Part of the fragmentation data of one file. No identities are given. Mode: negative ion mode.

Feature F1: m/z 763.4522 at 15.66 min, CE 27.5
HIGH [over 30%]:
61.9883
MID [5 to 30%]:
78.9590	283.2641
LOW [up to 5%]:
152.9960	255.2332	279.2343	280.2358	281.2484	284.2672

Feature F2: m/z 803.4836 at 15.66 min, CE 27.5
HIGH [over 30%]:
61.9883
LOW [up to 5%]:
78.9591	146.9661	255.2327	279.2320	280.2367	281.2488	283.2644	284.2674

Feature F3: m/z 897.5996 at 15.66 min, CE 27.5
HIGH [over 30%]:
87.0087	98.3354	112.9856	146.9660

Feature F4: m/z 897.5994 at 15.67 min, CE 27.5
HIGH [over 30%]:
87.0087
MID [5 to 30%]:
98.3348	112.9855	146.9656

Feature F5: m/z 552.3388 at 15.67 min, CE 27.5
HIGH [over 30%]:
61.9883	78.9590	140.0119	242.0434	283.2427	327.2327
MID [5 to 30%]:
59.0138	152.9956	196.0379	229.1956	284.2668

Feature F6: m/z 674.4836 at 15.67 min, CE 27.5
HIGH [over 30%]:
211.1338	283.2642
MID [5 to 30%]:
78.9590	140.0120	152.9959	183.1388	255.2331	256.2365
LOW [up to 5%]:
61.9882	107.0505	149.0973	183.1034	193.1231	196.0381	281.2487	282.2523	283.2968

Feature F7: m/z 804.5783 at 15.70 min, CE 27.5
HIGH [over 30%]:
61.9883
MID [5 to 30%]:
78.9590	255.2329	279.2329	281.2486
LOW [up to 5%]:
152.9960	283.2666

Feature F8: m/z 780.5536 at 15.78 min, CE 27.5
HIGH [over 30%]:
61.9883
MID [5 to 30%]:
78.9591	283.2641	297.2797	303.2327
LOW [up to 5%]:
152.9961

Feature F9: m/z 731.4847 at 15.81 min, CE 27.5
HIGH [over 30%]:
61.9883	78.9590	152.9958	283.2643
MID [5 to 30%]:
122.9853	279.2332	284.2677	297.2436

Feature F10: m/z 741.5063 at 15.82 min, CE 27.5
HIGH [over 30%]:
61.9883
MID [5 to 30%]:
78.9590	152.9960	255.2331	279.2329	283.2643
LOW [up to 5%]:
111.0817

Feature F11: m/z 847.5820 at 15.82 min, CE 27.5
HIGH [over 30%]:
61.9883
LOW [up to 5%]:
98.3334	279.2339

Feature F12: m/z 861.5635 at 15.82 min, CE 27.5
HIGH [over 30%]:
61.9883
MID [5 to 30%]:
75.0087
LOW [up to 5%]:
98.3367

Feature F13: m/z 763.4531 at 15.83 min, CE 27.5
HIGH [over 30%]:
61.9883
MID [5 to 30%]:
78.9590	152.9958	281.2491	283.2643	284.2670
LOW [up to 5%]:
255.2328	280.2365

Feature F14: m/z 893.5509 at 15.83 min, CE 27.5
HIGH [over 30%]:
146.9659	283.2638

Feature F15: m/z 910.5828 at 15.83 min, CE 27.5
HIGH [over 30%]:
68.8314	78.9590	98.3366	146.9658	283.2638

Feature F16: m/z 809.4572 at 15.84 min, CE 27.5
HIGH [over 30%]:
61.9883
MID [5 to 30%]:
78.9590	122.9852	283.2641
LOW [up to 5%]:
146.9656	152.9956

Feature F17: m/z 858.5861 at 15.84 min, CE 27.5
HIGH [over 30%]:
61.9883	72.9930	146.9660
MID [5 to 30%]:
279.2331	283.2645

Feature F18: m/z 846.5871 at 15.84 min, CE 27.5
HIGH [over 30%]:
61.9883
LOW [up to 5%]:
78.9590	87.0087	279.2327	283.2640

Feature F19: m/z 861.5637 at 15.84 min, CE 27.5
HIGH [over 30%]:
61.9883
MID [5 to 30%]:
75.0087
LOW [up to 5%]:
78.9591	146.9660	279.2336	283.2644	293.2130

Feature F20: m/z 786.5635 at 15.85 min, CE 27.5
HIGH [over 30%]:
61.9883	279.2329	283.2641
MID [5 to 30%]:
75.0085	78.9590	152.9958	280.2355	284.2674	419.2562

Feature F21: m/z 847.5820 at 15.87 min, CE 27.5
HIGH [over 30%]:
61.9883
LOW [up to 5%]:
68.8270	98.3370	279.2333

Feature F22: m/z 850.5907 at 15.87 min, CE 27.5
HIGH [over 30%]:
61.9883
MID [5 to 30%]:
63.9925
LOW [up to 5%]:
78.9590	146.9659	255.2327	283.2644

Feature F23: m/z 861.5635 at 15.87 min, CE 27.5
HIGH [over 30%]:
61.9883
MID [5 to 30%]:
75.0087
LOW [up to 5%]:
78.9591	279.2319	283.2648

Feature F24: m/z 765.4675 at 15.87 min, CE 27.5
HIGH [over 30%]:
61.9883
MID [5 to 30%]:
255.2329	283.2643
LOW [up to 5%]:
78.9590	135.0819	152.9957	281.2484	303.2330

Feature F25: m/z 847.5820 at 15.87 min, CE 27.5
HIGH [over 30%]:
61.9883
LOW [up to 5%]:
279.2336

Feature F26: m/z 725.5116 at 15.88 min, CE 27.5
HIGH [over 30%]:
61.9883	279.2328
MID [5 to 30%]:
78.9590	152.9958	283.2642	284.2674
LOW [up to 5%]:
95.0503	122.9853	307.2640

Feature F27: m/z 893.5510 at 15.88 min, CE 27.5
HIGH [over 30%]:
98.3332	146.9660

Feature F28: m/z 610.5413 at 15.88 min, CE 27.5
HIGH [over 30%]:
68.7881	78.9589

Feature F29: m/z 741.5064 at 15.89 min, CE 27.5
HIGH [over 30%]:
61.9883
MID [5 to 30%]:
78.9590	111.0816	152.9960	255.2325	279.2329	283.2642
LOW [up to 5%]:
63.9924	187.0975

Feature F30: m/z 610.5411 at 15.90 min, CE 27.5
HIGH [over 30%]:
61.9883	78.9589
